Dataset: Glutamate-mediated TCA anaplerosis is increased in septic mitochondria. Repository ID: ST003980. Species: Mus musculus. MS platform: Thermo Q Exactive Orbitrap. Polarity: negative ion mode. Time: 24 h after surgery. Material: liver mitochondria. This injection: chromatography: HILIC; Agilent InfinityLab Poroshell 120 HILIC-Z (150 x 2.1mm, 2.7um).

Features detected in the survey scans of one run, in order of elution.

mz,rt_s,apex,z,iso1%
89.024,97,2.2e6,-,-
94.030,97,7.0e5,-,-
533.185,97,3.4e5,-,-
85.030,98,3.3e5,-,-
516.214,98,2.5e5,-,-
76.028,98,5.1e6,-,-
829.291,98,3.8e5,-,-
99.009,98,3.4e5,-,-
658.234,98,2.7e5,-,-
688.454,98,2.6e5,-,-
496.180,98,2.5e5,-,-
113.025,99,4.9e5,-,-
550.220,99,2.8e5,-,-
678.054,99,2.7e5,-,-
88.040,99,2.3e5,-,-
515.210,99,8.3e5,-,-
157.087,99,3.1e5,-,-
342.101,100,4.9e5,-,-
82.586,101,3.0e5,-,-
181.010,102,1.1e6,-,-
71.014,102,5.8e5,-,-
560.240,102,4.7e5,-,-
342.954,102,2.9e5,-,-
75.009,102,8.4e5,-,-
163.061,102,2.8e5,-,-
179.014,103,6.0e5,-,-
766.229,103,2.7e5,-,-
205.083,103,2.2e5,-,-
342.104,103,3.0e5,-,-
683.273,103,2.8e5,-,-
181.010,104,1.2e6,-,-
559.237,104,9.9e5,-,-
401.120,104,7.7e5,1,21
212.075,105,4.0e6,-,-
221.025,105,1.5e6,-,-
71.014,105,4.1e5,-,-
159.030,105,3.1e5,-,-
341.099,106,2.0e6,1,15
765.226,106,8.1e5,-,-
221.025,107,2.1e6,-,-
